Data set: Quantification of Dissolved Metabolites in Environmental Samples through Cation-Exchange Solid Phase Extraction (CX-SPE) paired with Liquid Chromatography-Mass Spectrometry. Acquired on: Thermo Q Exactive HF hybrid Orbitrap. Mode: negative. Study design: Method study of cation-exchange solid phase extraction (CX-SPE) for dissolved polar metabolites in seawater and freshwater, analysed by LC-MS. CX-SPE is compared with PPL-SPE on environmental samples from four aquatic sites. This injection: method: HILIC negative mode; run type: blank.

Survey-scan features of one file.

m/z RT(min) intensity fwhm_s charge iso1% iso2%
256.915 12.75 3.4e4 67 - - -
132.019 12.76 5.7e4 48 - - -
117.045 12.76 5.1e4 22 - - -
188.094 12.76 5.0e4 59 - - -
164.065 12.76 3.8e4 53 - - -
160.070 12.76 3.7e4 7 - - -
182.931 12.76 3.4e4 8 - - -
137.071 12.76 3.3e4 21 - - -
141.000 12.78 1.4e5 18 - - -
117.091 12.78 4.4e4 17 - - -
125.899 12.80 6.2e4 53 - - -
228.050 12.80 4.0e4 15 - - -
145.014 12.80 3.8e4 26 - - -
139.006 12.83 1.0e5 8 - - -
428.851 12.83 3.6e4 6 - - -
168.077 12.83 3.6e4 50 - - -
114.935 12.84 8.5e4 9 - - -
121.059 12.84 4.3e4 26 - - -
216.921 12.84 3.9e4 9 - - -
153.030 12.86 4.2e4 11 - - -
115.014 12.88 4.4e4 42 - - -
227.023 12.88 4.4e4 13 - - -
241.085 12.88 4.4e4 44 - - -
137.054 12.88 3.3e4 34 - - -
180.077 12.89 5.0e4 5 - - -
168.041 12.89 3.6e4 23 - - -
93.008 12.91 2.2e5 6 - - -
121.040 12.91 2.1e5 12 - - -
69.008 12.91 1.6e5 8 - - -
113.035 12.91 1.4e5 20 - - -
84.019 12.91 1.3e5 9 - - -
166.062 12.91 1.3e5 25 - - -
108.056 12.91 1.3e5 9 - - -
134.071 12.91 1.1e5 20 - - -
135.067 12.91 1.1e5 6 - - -
110.043 12.91 1.1e5 18 - - -
138.030 12.91 1.0e5 17 - - -
150.030 12.91 9.8e4 20 - - -
117.020 12.91 8.8e4 6 - - -
104.024 12.91 8.8e4 15 - - -
160.062 12.91 8.7e4 23 - - -
76.003 12.91 8.5e4 9 - - -
169.051 12.91 7.5e4 14 - - -
79.029 12.91 5.9e4 14 - - -
148.062 12.91 5.8e4 17 - - -
97.003 12.91 5.6e4 17 - - -
217.073 12.91 5.0e4 9 - - -
135.019 12.91 4.8e4 40 - - -
176.057 12.91 4.7e4 48 - - -
207.088 12.91 4.5e4 18 - - -
172.051 12.91 4.5e4 25 - - -
257.116 12.91 4.2e4 10 - - -
141.066 12.91 4.0e4 51 - - -
232.084 12.91 3.8e4 31 - - -
137.071 12.91 3.8e4 14 - - -
197.083 12.91 3.8e4 72 - - -
96.044 12.91 3.8e4 16 - - -
119.035 12.91 3.7e4 13 - - -
215.094 12.91 3.6e4 37 - - -
170.046 12.91 3.4e4 40 - - -
218.105 12.91 3.4e4 39 - - -
268.925 12.93 8.3e4 81 - - -
141.000 12.94 1.4e5 13 - - -
139.006 12.94 1.1e5 32 - - -
74.961 12.97 3.6e4 20 - - -
113.023 12.97 3.4e4 36 - - -
146.965 12.99 1.7e5 104 - - -
204.913 12.99 9.3e4 140 - - -
92.927 12.99 4.6e4 19 - - -
194.912 12.99 4.4e4 11 - - -
163.024 13.01 8.3e4 31 - - -
286.891 13.01 3.6e4 65 - - -
61.017 13.04 1.7e5 7 - - -
166.062 13.04 6.2e4 6 - - -
147.056 13.04 3.6e4 43 - - -
212.016 13.06 5.6e4 7 - - -
201.089 13.07 4.1e4 26 - - -
217.073 13.07 4.0e4 6 - - -
377.983 13.09 5.7e4 26 - - -
417.976 13.10 3.6e4 50 - - -
110.939 13.12 5.0e4 36 - - -
294.904 13.15 2.3e5 103 - - -
440.861 13.15 5.5e4 26 - - -
115.003 13.17 1.5e5 37 - - -
400.869 13.17 1.3e5 82 - - -
61.027 13.17 7.5e4 13 - - -
166.022 13.17 6.0e4 37 - - -
182.047 13.17 4.0e4 28 - - -
91.021 13.19 9.9e4 557 - - -
136.942 13.19 7.7e4 28 - - -
181.014 13.19 3.7e4 28 - - -
93.045 13.19 3.3e4 58 - - -
141.000 13.20 1.2e5 16 - - -
114.935 13.22 9.2e4 15 - - -
172.051 13.22 3.6e4 20 - - -
158.047 13.23 8.5e4 19 - - -
255.100 13.23 4.9e4 25 - - -
226.073 13.23 4.5e4 8 - - -
117.020 13.23 4.4e4 20 - - -
232.084 13.23 4.1e4 11 - - -
223.074 13.23 3.5e4 49 - - -
246.898 13.25 4.5e4 21 - - -
235.122 13.25 4.0e4 22 - - -
219.089 13.25 3.9e4 6 - - -
310.878 13.27 9.0e4 25 - - -
159.011 13.27 3.3e4 52 - - -
334.897 13.28 1.9e5 102 - - -
135.030 13.28 6.7e4 20 - - -
199.073 13.28 5.0e4 90 - - -
227.105 13.28 4.7e4 7 - - -
218.068 13.28 4.4e4 38 - - -
115.014 13.28 4.3e4 19 - - -
141.030 13.28 4.0e4 13 - - -
257.116 13.28 3.9e4 12 - - -
131.043 13.28 3.6e4 21 - - -
164.082 13.30 9.5e4 15 - - -
151.062 13.30 7.3e4 9 - - -
237.090 13.30 7.1e4 15 - - -
136.942 13.30 5.5e4 26 - - -
155.036 13.30 5.3e4 49 - - -
181.052 13.30 3.4e4 9 - - -
244.906 13.32 9.1e4 99 - - -
416.843 13.33 4.9e4 92 - - -
152.986 13.33 4.9e4 16 - - -
218.105 13.35 3.7e4 77 - - -
207.088 13.37 4.5e4 18 - - -
227.028 13.37 4.2e4 14 - - -
114.935 13.38 9.8e4 5 - - -
212.236 13.38 3.8e4 16 - - -
97.003 13.38 3.8e4 6 - - -
198.954 13.43 4.6e4 12 - - -
101.980 13.45 4.6e4 85 - - -
61.011 13.45 4.0e4 7 - - -
74.961 13.46 3.9e4 21 - - -
114.935 13.48 9.1e4 6 - - -
224.094 13.48 3.8e4 21 - - -
138.940 13.50 3.6e4 87 - - -
74.993 13.51 1.4e5 98 - - -
61.028 13.53 5.7e4 15 - - -
178.934 13.53 3.5e4 15 - - -
139.006 13.56 1.1e5 21 - - -
207.088 13.59 4.2e4 13 - - -
61.027 13.61 7.2e4 27 - - -
99.008 13.61 3.4e4 23 - - -
61.017 13.64 1.7e5 14 - - -
93.020 13.64 5.6e4 8 - - -
119.035 13.64 4.2e4 7 - - -
252.101 13.64 3.4e4 25 - - -
188.057 13.66 7.5e4 49 - - -
82.960 13.66 3.6e4 81 - - -
123.030 13.66 3.4e4 25 - - -
141.000 13.69 1.6e5 37 - - -
90.970 13.69 9.6e4 113 - - -
227.026 13.69 5.5e4 64 - - -
61.116 13.71 1.3e5 9 - - -
281.052 13.71 8.3e4 10 - - -
212.018 13.71 7.5e4 54 - - -
350.870 13.71 5.7e4 85 - - -
200.986 13.71 3.3e4 30 - - -
182.047 13.72 5.2e4 10 - - -
148.062 13.72 4.4e4 29 - - -
158.016 13.74 4.1e4 30 - - -
114.935 13.76 9.6e4 28 - - -
61.027 13.76 7.7e4 24 - - -
164.065 13.76 4.3e4 23 - - -
226.074 13.76 3.9e4 36 - - -
320.896 13.76 3.5e4 54 - - -
187.098 13.76 3.5e4 94 - - -
144.975 13.77 1.4e5 221 - - -
212.132 13.79 7.4e4 57 - - -
149.035 13.79 4.2e4 26 - - -
158.055 13.79 4.0e4 15 - - -
61.009 13.79 3.9e4 32 - - -
95.983 13.79 3.5e4 13 - - -
135.038 13.79 3.3e4 24 - - -
246.930 13.81 6.6e4 94 - - -
189.041 13.81 3.5e4 15 - - -
139.006 13.82 1.1e5 17 - - -
125.899 13.82 6.1e4 39 - - -
132.020 13.82 4.9e4 18 - - -
112.014 13.82 4.3e4 20 - - -
211.062 13.82 3.4e4 19 - - -
197.083 13.82 3.3e4 11 - - -
257.240 13.84 3.5e4 6 - - -
172.062 13.85 2.2e5 28 - - -
202.073 13.85 1.7e5 27 - - -
108.056 13.85 1.5e5 8 - - -
89.013 13.85 1.4e5 14 - - -
210.078 13.85 1.2e5 13 - - -
134.071 13.85 1.1e5 16 - - -
69.008 13.85 1.1e5 19 - - -
76.003 13.85 1.1e5 5 - - -
138.030 13.85 1.0e5 6 - - -
76.987 13.85 9.5e4 16 - - -
174.067 13.85 9.4e4 14 - - -
230.105 13.85 7.9e4 4 - - -
135.030 13.85 7.3e4 5 - - -
143.035 13.85 6.9e4 14 - - -
169.051 13.85 6.7e4 8 - - -
115.029 13.85 6.2e4 21 - - -
